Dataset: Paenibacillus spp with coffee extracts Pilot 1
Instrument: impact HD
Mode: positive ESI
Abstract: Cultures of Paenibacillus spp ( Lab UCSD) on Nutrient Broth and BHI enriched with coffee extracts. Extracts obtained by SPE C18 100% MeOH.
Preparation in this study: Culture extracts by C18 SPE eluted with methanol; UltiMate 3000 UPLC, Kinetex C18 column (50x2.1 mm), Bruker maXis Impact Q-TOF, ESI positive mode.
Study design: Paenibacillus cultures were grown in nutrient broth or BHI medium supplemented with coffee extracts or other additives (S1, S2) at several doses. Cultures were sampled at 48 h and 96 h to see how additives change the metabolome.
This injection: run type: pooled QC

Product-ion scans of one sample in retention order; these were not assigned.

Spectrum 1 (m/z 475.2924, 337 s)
{"mz_array": [147.0887,251.0303,252.0346,254.9654,307.0959,308.1028,363.1627,364.1643,473.3343], "intensity_array": [39,1000,221,40,963,152,571,192,45]}

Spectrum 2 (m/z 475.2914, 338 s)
{"mz_array": [104.9622,172.9557,174.9926,251.0305,252.0330,253.0343,307.0968,308.0986,309.0945,363.1624,364.1644,365.1742,419.2226], "intensity_array": [124,50,57,993,190,46,1000,205,38,725,176,41,44]}

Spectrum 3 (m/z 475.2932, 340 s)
{"mz_array": [128.9243,147.0890,251.0302,252.0341,269.0391,307.0970,308.0999,363.1610,364.1642,419.2282], "intensity_array": [24,24,1000,127,35,915,139,601,163,38]}

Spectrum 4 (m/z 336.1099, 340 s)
{"mz_array": [104.9579,172.9547,308.0769,336.1082], "intensity_array": [114,30,77,1000]}

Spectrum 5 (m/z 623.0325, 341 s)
{"mz_array": [125.9619,269.9219,274.9188,287.9348,289.9300,290.9136,291.9252,311.9363,329.9473,331.9424,333.9365,351.9505,353.9439,373.9554,391.9680,393.9628,395.9572,413.9700,415.9649,455.9819,457.9785,475.9893,477.9848,478.9834,540.0035,541.0065,558.0150,623.0319], "intensity_array": [43,48,35,42,79,49,40,41,33,123,38,88,49,47,34,282,35,150,122,216,66,232,341,40,969,97,288,1000]}

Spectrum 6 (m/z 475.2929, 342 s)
{"mz_array": [104.9608,251.0305,252.0345,253.0387,269.0431,307.0969,308.0998,325.1104,363.1631,364.1668], "intensity_array": [28,942,159,21,35,1000,136,20,666,143]}

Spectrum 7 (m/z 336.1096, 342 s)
{"mz_array": [104.9591,107.0521,308.0756,336.1094], "intensity_array": [125,29,55,1000]}

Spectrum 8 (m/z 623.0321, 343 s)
{"mz_array": [125.9616,269.9221,287.9338,289.9292,290.9124,291.9234,311.9345,329.9456,331.9422,333.9370,351.9505,353.9457,373.9544,393.9639,395.9595,413.9700,415.9669,455.9823,457.9775,475.9897,477.9853,478.9841,540.0042,541.0049,558.0146,559.0200,623.0320], "intensity_array": [55,51,52,80,49,38,38,44,120,39,80,50,40,229,55,130,142,198,66,189,377,43,1000,110,326,41,989]}

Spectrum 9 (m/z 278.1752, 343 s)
{"mz_array": [91.0191,98.9422,105.0370,115.0233,117.0383,118.0442,129.0383,141.0440,148.9989,153.0453,155.0594,178.0533,179.0621,180.0656,191.0636,192.0695,193.0779,203.0667,204.0708,205.0803,206.0841,216.0775,217.0785,218.0899,219.0943,233.1134,234.1191,278.1738], "intensity_array": [609,122,511,92,624,60,180,70,115,55,443,189,277,146,1000,282,132,262,393,476,53,71,102,781,119,696,171,194]}

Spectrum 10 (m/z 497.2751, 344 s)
{"mz_array": [104.9585,385.1407,441.2110,442.2141,497.2767], "intensity_array": [50,55,474,97,1000]}

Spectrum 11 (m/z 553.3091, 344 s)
{"mz_array": [251.0308,307.0973,308.1044,363.1634,364.1657,419.2281,475.2846,485.1015,486.1087,550.6191,551.6304], "intensity_array": [324,621,156,1000,239,199,71,80,57,63,102]}

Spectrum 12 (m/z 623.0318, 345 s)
{"mz_array": [125.9610,269.9215,287.9343,289.9284,290.9144,291.9237,311.9359,329.9461,331.9421,333.9378,351.9496,352.9359,353.9465,373.9555,393.9623,395.9578,413.9707,415.9655,455.9815,457.9766,475.9879,477.9846,478.9803,540.0039,541.0050,558.0148,559.0154,623.0312], "intensity_array": [53,48,49,78,46,48,43,45,140,54,101,36,37,48,224,42,149,144,188,68,250,361,40,1000,114,313,43,951]}

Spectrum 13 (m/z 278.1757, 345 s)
{"mz_array": [91.0188,92.0208,103.0224,105.0372,115.0237,117.0389,118.0463,129.0412,141.0409,148.9961,155.0585,178.0545,179.0643,191.0633,192.0689,193.0771,203.0642,204.0721,205.0809,206.0837,207.0952,217.0801,218.0882,219.0894,231.0990,233.1138,234.1165,278.1777], "intensity_array": [740,86,129,377,229,705,89,115,117,115,284,179,385,1000,331,214,386,503,537,233,93,90,656,93,80,677,243,328]}

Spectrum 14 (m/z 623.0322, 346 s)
{"mz_array": [269.9231,287.9334,289.9300,290.9134,291.9268,311.9352,329.9474,331.9437,333.9384,351.9506,353.9456,373.9572,391.9661,393.9623,395.9599,413.9709,415.9656,455.9815,457.9806,475.9897,477.9846,478.9854,540.0031,541.0071,558.0147,559.0181,623.0314], "intensity_array": [38,35,69,43,40,34,34,113,47,82,37,44,37,246,41,146,126,190,55,215,347,36,872,107,328,37,1000]}

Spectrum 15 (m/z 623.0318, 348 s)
{"mz_array": [125.9615,269.9211,287.9329,289.9296,290.9138,291.9245,329.9482,331.9422,333.9385,349.9549,351.9502,353.9451,371.9583,373.9555,391.9672,393.9620,395.9598,413.9689,415.9655,455.9829,457.9773,475.9890,477.9850,478.9855,540.0035,541.0050,558.0151,623.0320], "intensity_array": [48,54,48,75,51,44,43,133,53,37,104,49,36,39,38,276,41,168,131,202,72,234,355,41,1000,123,297,985]}

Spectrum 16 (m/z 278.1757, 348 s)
{"mz_array": [91.0189,98.9408,105.0368,115.0230,117.0387,118.0455,128.0299,129.0404,148.9954,155.0583,156.0612,178.0548,179.0621,190.0551,191.0636,192.0702,193.0775,203.0636,204.0716,205.0794,206.0805,207.0970,217.0818,218.0904,219.0933,233.1132,234.1174,278.1744], "intensity_array": [723,79,547,118,650,120,65,174,79,358,111,262,349,92,982,312,131,176,324,583,118,101,191,638,76,1000,132,281]}

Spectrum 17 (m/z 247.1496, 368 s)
{"mz_array": [107.0276,120.0493,124.0568,125.0605,148.0585,149.0613,154.0477,165.0878,189.0896], "intensity_array": [69,32,1000,84,323,43,40,125,37]}

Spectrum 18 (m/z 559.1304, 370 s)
{"mz_array": [128.9235,179.0801,223.0451,224.0437,227.0204,228.9662,250.1643,283.0358,283.2470,286.9929,299.0517,300.0487,301.0503,301.2005,356.0545,357.0576,358.0560,559.1295], "intensity_array": [15,11,11,12,12,15,11,11,12,13,12,15,23,13,12,32,11,1000]}

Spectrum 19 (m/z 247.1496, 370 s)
{"mz_array": [83.0251,107.0280,120.0492,124.0573,125.0561,148.0597,149.0644,154.0495,165.0912], "intensity_array": [39,48,102,1000,60,296,53,44,72]}

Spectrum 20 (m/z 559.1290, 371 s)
{"mz_array": [104.9593,184.8634,186.9721,223.0433,224.0491,225.0331,226.0265,227.0231,228.9671,266.8741,285.0096,286.9987,288.9926,299.0490,301.0464,301.1945,302.0549,305.0012,355.0575,357.0573,358.0642,559.1285], "intensity_array": [14,10,12,15,16,19,16,20,17,12,11,14,10,26,32,22,9,9,15,30,9,1000]}

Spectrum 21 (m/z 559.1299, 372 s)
{"mz_array": [128.9257,165.0859,172.9559,186.9713,214.9468,225.0279,226.0438,250.1599,268.9849,283.2493,285.9942,286.9959,299.0503,300.0562,301.0447,301.1995,302.2003,355.0627,357.0559,359.0552,519.2574,559.1285], "intensity_array": [15,12,12,13,13,33,13,15,21,14,15,17,16,16,27,82,13,22,22,12,16,1000]}

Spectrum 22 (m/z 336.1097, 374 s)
{"mz_array": [104.9598,184.8673,186.9729,235.1225,308.0759,336.1093], "intensity_array": [492,234,132,41,106,1000]}

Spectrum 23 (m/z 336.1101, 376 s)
{"mz_array": [104.9595,172.9537,184.8643,186.9748,308.0806,336.1097], "intensity_array": [244,57,48,87,53,1000]}

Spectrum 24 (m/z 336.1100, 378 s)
{"mz_array": [104.9601,184.8649,186.9726,336.1090], "intensity_array": [349,137,63,1000]}

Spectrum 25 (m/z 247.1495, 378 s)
{"mz_array": [83.0246,107.0280,120.0489,124.0571,125.0583,148.0600,149.0618,154.0480,165.0924], "intensity_array": [44,89,112,1000,68,301,47,62,63]}

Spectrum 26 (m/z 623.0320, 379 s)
{"mz_array": [269.9214,287.9366,289.9296,290.9128,291.9256,329.9462,331.9424,333.9383,351.9495,353.9466,373.9574,391.9678,393.9626,395.9596,413.9697,415.9644,416.9574,455.9822,457.9786,475.9876,477.9852,478.9858,494.0023,540.0027,541.0078,558.0146,559.0163,623.0320], "intensity_array": [58,44,68,62,60,42,127,55,104,63,43,37,222,42,168,143,37,210,81,258,362,46,38,961,104,359,41,1000]}

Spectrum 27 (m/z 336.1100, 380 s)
{"mz_array": [104.9585,172.9530,184.8649,186.9710,308.0743,336.1095], "intensity_array": [337,49,151,98,105,1000]}

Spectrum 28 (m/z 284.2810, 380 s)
{"mz_array": [88.0409,93.0357,102.0596,107.0549,240.2505,284.2802], "intensity_array": [124,40,65,46,48,1000]}

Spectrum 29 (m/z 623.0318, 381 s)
{"mz_array": [247.9160,267.9253,269.9235,287.9335,289.9281,290.9129,291.9243,309.9374,311.9361,329.9467,331.9437,349.9542,351.9497,353.9453,373.9573,393.9618,395.9582,413.9698,415.9652,455.9818,457.9751,475.9884,477.9854,540.0032,541.0049,558.0145,559.0179,623.0316], "intensity_array": [38,48,54,43,71,45,41,45,48,45,152,39,88,44,47,275,44,156,135,172,77,237,405,977,113,349,53,1000]}

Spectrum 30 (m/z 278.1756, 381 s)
{"mz_array": [91.0192,105.0372,106.0418,115.0235,117.0391,118.0430,128.9214,129.0407,141.0417,155.0597,156.0623,178.0542,179.0617,180.0666,190.0569,191.0637,192.0687,193.0773,203.0629,204.0723,205.0795,206.0849,217.0795,218.0893,219.0928,233.1138,234.1161,278.1764], "intensity_array": [334,702,61,132,598,90,50,233,61,346,61,346,321,49,72,1000,311,143,408,295,561,91,132,804,103,711,79,211]}

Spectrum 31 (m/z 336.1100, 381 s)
{"mz_array": [104.9600,172.9542,184.8671,186.9703,308.0769,336.1096], "intensity_array": [390,60,97,73,48,1000]}

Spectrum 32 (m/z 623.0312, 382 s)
{"mz_array": [125.9618,269.9224,287.9319,289.9301,290.9140,329.9462,331.9426,333.9381,349.9531,351.9505,353.9470,373.9560,393.9631,395.9591,413.9696,415.9649,455.9814,457.9764,475.9895,477.9852,478.9852,540.0031,541.0054,558.0150,559.0190,623.0315], "intensity_array": [48,54,57,73,43,43,136,37,39,102,42,46,227,43,157,137,229,63,215,389,42,965,106,359,46,1000]}

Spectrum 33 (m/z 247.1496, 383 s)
{"mz_array": [80.9112,98.0278,107.0287,120.0496,124.0566,125.0609,148.0607,154.0508,165.0893,189.0907], "intensity_array": [25,27,84,47,1000,112,219,32,99,57]}

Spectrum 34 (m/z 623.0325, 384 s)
{"mz_array": [204.9536,269.9215,274.9182,287.9345,289.9308,290.9130,291.9266,329.9448,331.9433,333.9388,351.9492,353.9453,371.9598,373.9536,393.9626,395.9577,413.9684,415.9665,455.9817,457.9783,475.9898,477.9848,478.9830,540.0039,541.0066,558.0149,559.0159,623.0314], "intensity_array": [35,63,34,63,67,57,43,44,152,41,87,41,35,58,231,47,150,119,223,53,213,355,42,946,109,314,45,1000]}

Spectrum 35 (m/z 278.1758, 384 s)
{"mz_array": [91.0191,92.0237,103.0209,105.0371,115.0240,117.0398,129.0412,141.0421,148.9990,155.0606,178.0562,179.0609,180.0637,191.0638,192.0675,193.0790,203.0658,204.0713,205.0802,206.0821,207.0939,216.0728,217.0841,218.0894,219.0935,233.1157,234.1188,278.1750], "intensity_array": [425,87,144,531,100,595,245,83,67,427,284,432,66,1000,275,167,239,367,411,120,71,64,71,828,78,574,120,272]}

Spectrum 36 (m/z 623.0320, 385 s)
{"mz_array": [125.9618,269.9215,287.9346,289.9290,290.9141,311.9353,329.9475,331.9413,333.9391,351.9491,352.9322,353.9445,373.9556,391.9684,393.9637,395.9574,413.9706,415.9662,455.9816,457.9792,475.9885,477.9843,478.9847,540.0038,541.0056,558.0153,559.0158,623.0320], "intensity_array": [43,59,64,79,64,48,54,127,48,109,46,51,71,51,257,51,143,123,224,56,243,394,49,1000,115,310,44,993]}

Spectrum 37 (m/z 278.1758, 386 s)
{"mz_array": [84.0453,91.0190,105.0375,115.0210,117.0395,118.0441,129.0405,141.0393,153.0452,155.0591,178.0539,179.0632,180.0658,190.0538,191.0634,192.0692,193.0770,203.0644,204.0695,205.0797,207.0975,217.0838,218.0903,219.0940,231.0992,233.1136,234.1182,278.1755], "intensity_array": [95,401,602,138,493,79,196,53,69,413,380,258,101,76,1000,191,124,295,285,558,53,67,543,100,53,515,127,344]}

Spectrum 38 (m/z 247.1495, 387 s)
{"mz_array": [107.0273,120.0492,124.0564,125.0601,148.0606,165.0892,189.0884], "intensity_array": [64,62,1000,47,236,109,50]}

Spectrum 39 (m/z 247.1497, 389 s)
{"mz_array": [83.0240,107.0282,120.0514,124.0571,148.0597,149.0668,165.0882,189.0910], "intensity_array": [52,67,46,1000,234,35,135,30]}

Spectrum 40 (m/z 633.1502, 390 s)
{"mz_array": [104.9591,184.8673,185.8672,214.9458,223.0458,224.0470,228.9650,284.9902,301.0447,346.7787,356.0615,357.0591,631.4847,633.1509], "intensity_array": [16,54,17,39,15,19,23,16,23,17,16,24,27,1000]}

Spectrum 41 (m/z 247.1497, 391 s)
{"mz_array": [98.0279,107.0289,108.0318,124.0571,125.0578,148.0599,154.0422,165.0891], "intensity_array": [37,100,40,1000,63,272,29,157]}

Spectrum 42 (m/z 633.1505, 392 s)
{"mz_array": [73.0078,172.9527,184.8652,186.9742,214.9477,223.0433,225.0275,266.8710,268.9813,284.9968,285.9954,286.9923,287.9961,299.0479,300.0494,301.0460,329.2360,346.7725,355.0587,356.0600,357.0585,359.0198,361.0151,631.4305,633.1505], "intensity_array": [8,9,30,8,10,13,9,15,10,17,19,8,9,25,16,16,10,7,17,20,35,8,9,8,1000]}

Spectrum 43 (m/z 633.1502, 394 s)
{"mz_array": [104.9572,184.8686,186.9736,214.9476,223.0453,224.0477,225.0400,227.0236,283.0380,284.9962,285.9958,286.9916,299.0469,300.0511,301.0479,329.2304,330.2407,355.0576,356.0602,357.0584,358.0603,359.0177,360.0177,361.0142,371.0922,373.0874,631.4949,633.1497], "intensity_array": [8,11,9,8,23,12,20,11,11,10,19,23,36,20,24,68,8,21,21,41,11,13,13,11,8,12,8,1000]}

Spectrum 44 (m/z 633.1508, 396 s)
{"mz_array": [162.8838,184.8654,214.9459,286.9967,300.0470,329.2320,330.2383,355.0591,357.0582,358.0659,631.4839,633.1505], "intensity_array": [46,137,57,60,45,1000,151,74,70,51,76,925]}

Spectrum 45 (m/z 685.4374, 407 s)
{"mz_array": [184.8659,186.9741,337.1476,421.1335,519.2592,520.2703,683.4249,685.4379], "intensity_array": [17,8,8,11,26,12,7,1000]}

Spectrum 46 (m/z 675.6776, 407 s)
{"mz_array": [83.0497,97.0671,111.0852,135.0876,142.0941,149.1055,150.1113,156.1134,163.1210,170.1298,184.1451,184.8653,186.9732,212.1818,240.2115,247.2306,254.2304,254.9664,268.2535,296.2846,303.2925,304.2951,321.3039,322.3054,336.1095,337.1132,338.3301,339.3349], "intensity_array": [58,90,59,87,42,44,31,65,48,74,44,81,43,47,36,35,37,34,32,38,206,56,241,74,152,56,1000,313]}

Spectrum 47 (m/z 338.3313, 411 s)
{"mz_array": [81.0312,83.0494,95.0511,97.0308,97.0669,104.9595,107.0514,109.0679,111.0519,111.0847,121.0711,128.0767,135.0890,149.1062,163.1213,172.9552,184.8668,185.8659,186.9731,296.3161,303.2910,308.0750,321.3005,336.1096,336.1772], "intensity_array": [51,106,121,98,141,478,58,49,50,77,142,61,72,110,68,77,85,55,114,56,51,98,60,1000,58]}

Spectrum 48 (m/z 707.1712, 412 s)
{"mz_array": [184.8679,223.0428,225.0412,284.9908,299.0474,301.0449,308.8694,355.0591,356.0631,357.0591,358.0566,359.0257,361.0204,431.0804,439.1887,495.2776,704.2767,705.4422,705.4971,707.1711], "intensity_array": [7,9,11,6,11,10,6,12,12,17,8,8,16,6,6,6,6,6,9,1000]}

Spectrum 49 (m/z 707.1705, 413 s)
{"mz_array": [156.9205,172.9542,184.8657,184.9565,185.8638,186.9714,214.9493,223.0445,224.0473,225.0388,228.9635,284.8004,284.9958,299.0499,300.0493,301.0453,346.7819,355.0637,356.0607,357.0593,359.0189,361.0184,431.0812,495.2609,552.3340,607.3948,707.1687], "intensity_array": [6,7,19,6,6,6,6,10,11,8,7,11,7,13,16,9,11,14,16,18,13,8,7,7,7,8,1000]}

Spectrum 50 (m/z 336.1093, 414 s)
{"mz_array": [104.9597,111.0469,184.8666,185.8679,186.9753,308.0748,336.1096], "intensity_array": [343,34,273,53,70,83,1000]}

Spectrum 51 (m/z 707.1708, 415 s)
{"mz_array": [64.9375,149.0167,184.8679,214.9482,223.0429,226.0327,228.9645,286.9930,299.0520,300.0504,346.7766,355.0604,356.0623,357.0568,359.0172,361.0146,371.0894,432.0810,495.2608,551.3315,552.3248,607.3904,663.4588,705.3884,707.1707], "intensity_array": [11,9,14,9,7,8,13,9,18,10,18,28,22,16,8,20,9,8,10,8,8,10,9,8,1000]}
